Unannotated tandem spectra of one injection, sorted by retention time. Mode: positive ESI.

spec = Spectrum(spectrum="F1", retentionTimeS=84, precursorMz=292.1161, x=np.array([189.0510, 188.0486, 170.0355, 159.0668, 146.0330, 144.0541, 132.0523, 130.0359, 120.0505, 118.0359]), rel_int=np.array([8, 100, 11, 8, 49, 16, 8, 10, 11, 13]))

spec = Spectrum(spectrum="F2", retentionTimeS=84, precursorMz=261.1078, x=np.array([188.0853, 155.0548, 154.0476, 136.0475, 120.0501, 119.0186, 113.0397, 107.0168, 98.9416, 70.0265]), rel_int=np.array([11, 19, 38, 67, 11, 11, 18, 100, 16, 12]))

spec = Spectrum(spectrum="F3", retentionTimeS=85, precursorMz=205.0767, x=np.array([150.9400, 143.0457, 132.0515, 120.0508, 118.0356, 115.0217, 114.0119, 105.0356, 103.0210, 91.0198]), rel_int=np.array([10, 7, 14, 100, 7, 9, 14, 7, 26, 18]))

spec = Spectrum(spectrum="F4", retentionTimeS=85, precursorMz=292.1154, x=np.array([188.0488, 170.0365, 159.0669, 146.0336, 144.0526, 136.0485, 132.0508, 130.0357, 120.0508, 118.0346]), rel_int=np.array([100, 11, 18, 68, 20, 13, 9, 14, 18, 9]))

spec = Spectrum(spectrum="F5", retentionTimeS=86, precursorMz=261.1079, x=np.array([197.1072, 170.0424, 155.0556, 154.0477, 136.0475, 120.0505, 113.0398, 107.0169, 98.9421, 91.0193]), rel_int=np.array([11, 21, 30, 40, 61, 19, 15, 100, 12, 12]))

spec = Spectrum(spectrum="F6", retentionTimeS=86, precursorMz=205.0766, x=np.array([146.0338, 132.9297, 132.0518, 131.0215, 120.0503, 117.0266, 115.0224, 114.0116, 103.0213, 91.0192]), rel_int=np.array([11, 18, 21, 14, 100, 11, 10, 14, 19, 20]))

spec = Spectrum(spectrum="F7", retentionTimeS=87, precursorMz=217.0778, x=np.array([150.9418, 145.0574, 144.0535, 143.0468, 134.9679, 132.9297, 130.0353, 116.9551, 98.9416, 92.9859]), rel_int=np.array([5, 3, 100, 10, 3, 3, 4, 7, 15, 3]))

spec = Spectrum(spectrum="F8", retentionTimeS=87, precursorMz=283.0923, x=np.array([209.0140, 191.0017, 166.9995, 148.9852, 130.9731, 120.0495, 110.0407, 98.9414, 84.0447, 70.0276]), rel_int=np.array([38, 54, 32, 74, 100, 13, 20, 25, 13, 16]))

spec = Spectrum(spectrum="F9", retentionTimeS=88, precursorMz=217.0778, x=np.array([150.9428, 145.0576, 144.0532, 143.0455, 132.9295, 130.0362, 117.0380, 116.9552, 98.9415, 92.9858]), rel_int=np.array([3, 6, 100, 14, 4, 5, 4, 7, 18, 3]))

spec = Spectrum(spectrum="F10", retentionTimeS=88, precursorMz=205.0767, x=np.array([146.0337, 132.9290, 132.0512, 130.0360, 120.0503, 118.0339, 114.0110, 105.0385, 103.0215, 91.0189]), rel_int=np.array([13, 13, 21, 11, 100, 18, 20, 11, 40, 19]))

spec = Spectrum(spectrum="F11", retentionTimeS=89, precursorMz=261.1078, x=np.array([170.0442, 155.0551, 154.0477, 136.0475, 120.0504, 119.0185, 113.0397, 107.0171, 98.0263, 91.0197]), rel_int=np.array([22, 26, 46, 85, 17, 15, 14, 100, 15, 11]))

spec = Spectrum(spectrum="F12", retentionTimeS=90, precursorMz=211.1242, x=np.array([211.1230, 183.1260, 155.1288, 154.0482, 153.0403, 138.0992, 122.9933, 114.0606, 98.0268, 70.0271]), rel_int=np.array([63, 47, 20, 100, 20, 79, 21, 28, 64, 55]))

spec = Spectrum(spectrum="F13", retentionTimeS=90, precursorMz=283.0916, x=np.array([209.0131, 191.0025, 166.9984, 148.9856, 130.9729, 116.9549, 112.9582, 110.0376, 98.9424, 70.0264]), rel_int=np.array([21, 42, 41, 93, 100, 9, 8, 11, 19, 12]))

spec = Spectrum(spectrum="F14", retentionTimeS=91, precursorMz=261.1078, x=np.array([261.1068, 170.0438, 155.0554, 154.0478, 136.0476, 119.0188, 113.0395, 107.0170, 98.0263, 70.0266]), rel_int=np.array([13, 13, 27, 41, 85, 18, 15, 100, 16, 13]))

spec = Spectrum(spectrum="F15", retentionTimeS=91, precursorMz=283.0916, x=np.array([209.0118, 191.0012, 166.9981, 148.9856, 130.9731, 129.0734, 112.9592, 110.0390, 98.9424, 70.0257]), rel_int=np.array([27, 43, 31, 79, 100, 15, 10, 19, 10, 20]))

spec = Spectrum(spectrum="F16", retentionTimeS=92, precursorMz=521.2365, x=np.array([262.1110, 261.1075, 233.1113, 155.0559, 154.0482, 147.0172, 137.0509, 136.0479, 107.0173, 70.0268]), rel_int=np.array([20, 100, 6, 8, 2, 2, 2, 20, 5, 2]))

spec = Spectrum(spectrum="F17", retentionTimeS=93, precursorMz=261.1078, x=np.array([170.0441, 155.0553, 154.0478, 136.0476, 120.0506, 119.0190, 113.0395, 107.0171, 98.0267, 70.0265]), rel_int=np.array([13, 25, 41, 83, 12, 17, 16, 100, 16, 12]))

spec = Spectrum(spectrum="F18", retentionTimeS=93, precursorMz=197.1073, x=np.array([197.1063, 169.1091, 154.0475, 153.0406, 141.1117, 124.0826, 107.0177, 100.0418, 98.0256, 70.0262]), rel_int=np.array([35, 30, 100, 14, 11, 41, 10, 12, 11, 44]))

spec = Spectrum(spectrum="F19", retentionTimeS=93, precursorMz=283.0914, x=np.array([209.0128, 191.0006, 166.9986, 148.9850, 130.9734, 116.9543, 112.9609, 110.0390, 98.9409, 70.0261]), rel_int=np.array([24, 38, 42, 89, 100, 8, 8, 19, 11, 21]))

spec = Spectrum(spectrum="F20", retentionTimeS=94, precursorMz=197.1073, x=np.array([197.1074, 169.1095, 154.0480, 153.0394, 141.1119, 124.0824, 100.0429, 98.0264, 72.0424, 70.0264]), rel_int=np.array([41, 25, 100, 18, 11, 42, 11, 16, 12, 42]))

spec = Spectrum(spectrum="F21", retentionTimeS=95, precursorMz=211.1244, x=np.array([211.1240, 197.1063, 183.1264, 154.0474, 153.0401, 138.0999, 122.9930, 114.0606, 98.0263, 70.0265]), rel_int=np.array([100, 23, 45, 91, 22, 81, 19, 53, 44, 59]))

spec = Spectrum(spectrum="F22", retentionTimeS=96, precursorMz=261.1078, x=np.array([170.0443, 155.0556, 154.0479, 136.0477, 120.0503, 119.0188, 113.0396, 107.0170, 98.0267, 91.0197]), rel_int=np.array([18, 25, 39, 81, 20, 17, 14, 100, 15, 13]))

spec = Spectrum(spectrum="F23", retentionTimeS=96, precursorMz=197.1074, x=np.array([197.1070, 169.1098, 154.0479, 153.0399, 141.1111, 124.0824, 100.0430, 98.0263, 72.0423, 70.0263]), rel_int=np.array([38, 30, 100, 18, 11, 46, 10, 18, 8, 41]))

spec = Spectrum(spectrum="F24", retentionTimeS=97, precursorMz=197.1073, x=np.array([197.1068, 169.1093, 154.0477, 153.0399, 141.1113, 124.0826, 100.0423, 98.0263, 72.0424, 70.0264]), rel_int=np.array([35, 31, 100, 18, 12, 49, 12, 24, 13, 48]))

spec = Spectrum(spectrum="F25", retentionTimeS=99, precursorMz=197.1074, x=np.array([197.1071, 169.1095, 154.0479, 153.0400, 141.1111, 124.0823, 100.0423, 98.0264, 72.0425, 70.0265]), rel_int=np.array([36, 31, 100, 18, 13, 47, 10, 26, 11, 46]))

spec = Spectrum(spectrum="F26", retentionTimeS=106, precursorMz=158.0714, x=np.array([158.0712, 143.0455, 142.0371, 130.9724, 130.0368, 115.0234, 111.9969, 98.9417, 92.9859, 83.9784]), rel_int=np.array([20, 100, 33, 18, 42, 19, 29, 21, 56, 30]))

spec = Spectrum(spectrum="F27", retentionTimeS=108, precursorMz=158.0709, x=np.array([148.9862, 143.0458, 142.0382, 130.9743, 130.0364, 115.0236, 111.9967, 98.9412, 92.9862, 83.9793]), rel_int=np.array([14, 100, 16, 16, 45, 24, 26, 22, 81, 15]))

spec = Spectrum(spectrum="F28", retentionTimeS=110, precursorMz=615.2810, x=np.array([615.2817, 540.0084, 369.1659, 351.1558, 248.0964, 247.0947, 240.1178, 222.1043, 150.0317, 129.0738]), rel_int=np.array([26, 13, 12, 17, 18, 100, 18, 11, 12, 23]))

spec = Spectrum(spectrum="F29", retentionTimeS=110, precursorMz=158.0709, x=np.array([143.0456, 130.9742, 130.0370, 116.9552, 115.0234, 112.9592, 98.9420, 92.9856, 83.9787, 82.9439]), rel_int=np.array([99, 22, 67, 15, 19, 22, 15, 100, 22, 25]))

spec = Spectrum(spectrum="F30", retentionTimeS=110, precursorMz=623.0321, x=np.array([623.0320, 558.0156, 540.0039, 477.9853, 475.9897, 455.9823, 415.9647, 413.9695, 393.9629, 331.9431]), rel_int=np.array([84, 31, 100, 36, 25, 20, 14, 15, 24, 14]))

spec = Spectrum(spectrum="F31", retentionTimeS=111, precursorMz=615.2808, x=np.array([615.2831, 540.0049, 369.1681, 351.1571, 248.0971, 247.0939, 240.1182, 209.0723, 129.0732, 70.0267]), rel_int=np.array([22, 10, 15, 11, 12, 100, 20, 12, 18, 9]))

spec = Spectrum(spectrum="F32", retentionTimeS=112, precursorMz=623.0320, x=np.array([623.0317, 558.0153, 540.0036, 477.9853, 475.9899, 455.9828, 415.9658, 413.9689, 393.9629, 331.9430]), rel_int=np.array([81, 34, 100, 38, 26, 22, 16, 14, 24, 15]))

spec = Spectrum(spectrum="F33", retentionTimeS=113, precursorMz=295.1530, x=np.array([231.0939, 146.0306, 137.0516, 136.0478, 129.0738, 119.0192, 110.0390, 107.0179, 91.0192, 86.0623]), rel_int=np.array([6, 6, 9, 100, 8, 32, 4, 6, 29, 4]))

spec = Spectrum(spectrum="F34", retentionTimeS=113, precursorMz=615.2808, x=np.array([615.2788, 540.0026, 369.1674, 351.1543, 286.1254, 248.0981, 247.0935, 240.1194, 155.0554, 70.0262]), rel_int=np.array([25, 22, 23, 20, 13, 21, 100, 21, 14, 14]))

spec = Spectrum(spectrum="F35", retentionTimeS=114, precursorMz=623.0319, x=np.array([623.0316, 558.0144, 540.0033, 477.9852, 475.9896, 455.9815, 415.9653, 413.9697, 393.9629, 331.9426]), rel_int=np.array([77, 34, 100, 39, 23, 20, 14, 15, 25, 13]))

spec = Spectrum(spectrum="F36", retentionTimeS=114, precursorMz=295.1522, x=np.array([231.0943, 137.0504, 136.0476, 130.0373, 119.0195, 110.0386, 107.0159, 91.0195, 86.0608, 84.0443]), rel_int=np.array([7, 5, 100, 6, 19, 4, 4, 27, 5, 4]))

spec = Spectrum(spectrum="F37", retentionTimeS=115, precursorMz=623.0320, x=np.array([623.0317, 558.0141, 540.0042, 477.9854, 475.9895, 455.9824, 415.9656, 413.9700, 393.9620, 331.9428]), rel_int=np.array([81, 33, 100, 39, 21, 22, 14, 15, 25, 13]))

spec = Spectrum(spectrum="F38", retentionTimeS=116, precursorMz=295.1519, x=np.array([231.0945, 137.0510, 136.0476, 129.0711, 121.0359, 119.0186, 107.0166, 91.0198, 84.0447, 70.0280]), rel_int=np.array([6, 5, 100, 2, 2, 23, 2, 24, 2, 2]))

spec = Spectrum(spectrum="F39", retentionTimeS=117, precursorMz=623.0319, x=np.array([623.0314, 558.0143, 540.0032, 477.9846, 475.9895, 455.9822, 415.9652, 413.9692, 393.9624, 331.9426]), rel_int=np.array([80, 37, 100, 42, 26, 20, 14, 16, 27, 13]))

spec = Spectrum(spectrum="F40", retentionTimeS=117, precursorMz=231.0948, x=np.array([181.0748, 168.0565, 158.0706, 157.0634, 156.0546, 154.0400, 144.0527, 143.0457, 130.0361, 125.0411]), rel_int=np.array([15, 34, 100, 9, 12, 11, 11, 52, 25, 22]))

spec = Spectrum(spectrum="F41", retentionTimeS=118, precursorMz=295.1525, x=np.array([231.0959, 137.0510, 136.0473, 129.0743, 119.0186, 98.9405, 91.0195, 86.0602, 84.0441, 70.0262]), rel_int=np.array([7, 6, 100, 5, 21, 3, 20, 4, 3, 4]))

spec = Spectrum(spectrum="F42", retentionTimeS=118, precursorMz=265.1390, x=np.array([166.0613, 148.9850, 146.0697, 130.9737, 130.0353, 121.0547, 120.0500, 103.0207, 91.0196, 72.0424]), rel_int=np.array([12, 12, 15, 17, 11, 11, 100, 19, 11, 19]))

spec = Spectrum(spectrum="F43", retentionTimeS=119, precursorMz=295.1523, x=np.array([231.0976, 137.0511, 136.0478, 130.0354, 129.0730, 120.0507, 119.0192, 110.0376, 91.0197, 70.0253]), rel_int=np.array([6, 8, 100, 3, 3, 4, 26, 3, 21, 3]))

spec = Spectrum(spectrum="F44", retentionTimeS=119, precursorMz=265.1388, x=np.array([166.0609, 148.9854, 146.0696, 130.9745, 130.0355, 120.0502, 103.0217, 92.9866, 91.0188, 72.0421]), rel_int=np.array([6, 11, 12, 9, 9, 100, 7, 6, 17, 16]))

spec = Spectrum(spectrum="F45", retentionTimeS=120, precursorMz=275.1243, x=np.array([188.0487, 170.0375, 158.0592, 146.0332, 144.0534, 143.0460, 132.0519, 130.0358, 118.0341, 98.9411]), rel_int=np.array([35, 11, 22, 100, 40, 11, 31, 38, 45, 9]))

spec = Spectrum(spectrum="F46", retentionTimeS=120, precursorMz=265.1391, x=np.array([166.0626, 146.0694, 130.9724, 120.0508, 116.0401, 110.0392, 103.0222, 91.0199, 84.0453, 72.0428]), rel_int=np.array([12, 24, 16, 100, 14, 17, 15, 16, 9, 17]))

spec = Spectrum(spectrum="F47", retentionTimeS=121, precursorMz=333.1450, x=np.array([205.0776, 189.0529, 188.0486, 187.1217, 159.0658, 146.0327, 144.0538, 132.0522, 129.0738, 101.0372]), rel_int=np.array([10, 6, 100, 10, 27, 34, 8, 9, 9, 5]))

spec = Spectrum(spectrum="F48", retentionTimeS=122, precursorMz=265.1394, x=np.array([166.0619, 148.9859, 146.0693, 130.9742, 120.0511, 116.0399, 103.0227, 91.0198, 72.0433, 70.0263]), rel_int=np.array([10, 12, 8, 15, 100, 13, 12, 9, 11, 9]))

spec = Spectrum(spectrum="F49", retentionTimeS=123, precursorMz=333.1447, x=np.array([189.0523, 188.0486, 187.1229, 159.0674, 146.0327, 144.0543, 132.0520, 130.9724, 118.0334, 101.0376]), rel_int=np.array([11, 100, 6, 30, 46, 8, 8, 7, 8, 17]))

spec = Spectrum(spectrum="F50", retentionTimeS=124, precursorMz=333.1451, x=np.array([205.0764, 189.0510, 188.0482, 159.0674, 147.0359, 146.0336, 144.0533, 132.0520, 129.0739, 101.0369]), rel_int=np.array([9, 9, 100, 31, 6, 49, 10, 10, 5, 8]))

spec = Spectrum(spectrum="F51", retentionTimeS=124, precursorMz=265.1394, x=np.array([211.1235, 166.9982, 148.9888, 146.0698, 136.0476, 130.0366, 121.0544, 120.0501, 116.0398, 103.0216]), rel_int=np.array([6, 6, 7, 17, 6, 9, 8, 100, 16, 14]))

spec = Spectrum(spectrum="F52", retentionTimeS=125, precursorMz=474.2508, x=np.array([294.1329, 246.1283, 229.0997, 212.0730, 201.1031, 187.0848, 166.0622, 155.0545, 129.0727, 127.0576]), rel_int=np.array([35, 29, 100, 51, 89, 39, 40, 36, 43, 38]))

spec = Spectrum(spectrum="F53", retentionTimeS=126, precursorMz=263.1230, x=np.array([146.0701, 130.9725, 121.0527, 120.0507, 116.0395, 103.0217, 98.9427, 91.0196, 72.0419, 70.0262]), rel_int=np.array([10, 8, 7, 100, 17, 8, 7, 8, 9, 10]))

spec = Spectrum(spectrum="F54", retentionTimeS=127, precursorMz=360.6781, x=np.array([226.0979, 176.0942, 171.1261, 156.0540, 129.0733, 120.0503, 116.0398, 110.0405, 84.0454, 70.0264]), rel_int=np.array([26, 21, 19, 50, 100, 21, 53, 96, 29, 48]))

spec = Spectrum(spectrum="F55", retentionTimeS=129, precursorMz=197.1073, x=np.array([197.1075, 169.1105, 154.0478, 153.0410, 150.9422, 124.0823, 98.9418, 98.0258, 72.0423, 70.0266]), rel_int=np.array([33, 26, 100, 23, 13, 59, 20, 27, 15, 38]))

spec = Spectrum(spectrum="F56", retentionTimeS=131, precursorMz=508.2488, x=np.array([508.2476, 419.1974, 391.2006, 227.0955, 209.0828, 171.0520, 155.0548, 129.0737, 110.0396, 70.0259]), rel_int=np.array([42, 18, 28, 50, 17, 13, 15, 13, 100, 11]))

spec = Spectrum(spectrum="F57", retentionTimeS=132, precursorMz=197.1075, x=np.array([197.1078, 169.1093, 154.0486, 153.0410, 150.9421, 132.9304, 124.0827, 98.9425, 98.0260, 70.0268]), rel_int=np.array([30, 33, 100, 16, 24, 16, 41, 16, 27, 20]))

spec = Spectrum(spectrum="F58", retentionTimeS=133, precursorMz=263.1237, x=np.array([192.0802, 146.0697, 130.0367, 121.0541, 120.0506, 116.0396, 110.0399, 103.0213, 84.0446, 70.0264]), rel_int=np.array([4, 12, 3, 6, 100, 19, 4, 18, 3, 12]))

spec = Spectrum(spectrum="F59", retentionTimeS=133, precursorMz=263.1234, x=np.array([192.0815, 146.0692, 129.0737, 121.0537, 120.0506, 116.0397, 110.0395, 103.0215, 84.0442, 70.0257]), rel_int=np.array([3, 12, 3, 5, 100, 19, 5, 14, 3, 7]))

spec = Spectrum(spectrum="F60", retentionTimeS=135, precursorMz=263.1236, x=np.array([146.0691, 129.0746, 121.0534, 120.0507, 116.0397, 110.0392, 103.0212, 93.0353, 84.0454, 70.0261]), rel_int=np.array([8, 3, 8, 100, 24, 6, 15, 3, 3, 8]))

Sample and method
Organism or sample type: Staphylococcus sp.
Acquired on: impact HD
Preparation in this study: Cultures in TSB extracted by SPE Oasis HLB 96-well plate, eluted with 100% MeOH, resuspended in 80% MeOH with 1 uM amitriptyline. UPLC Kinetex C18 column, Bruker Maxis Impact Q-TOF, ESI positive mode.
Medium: TSB
Setting: human skin isolate
Material: culture extract of skin isolate
Extract: SPE HLB, 100% MeOH elution
Project: Human Skin Microbiome Isolates
Keywords: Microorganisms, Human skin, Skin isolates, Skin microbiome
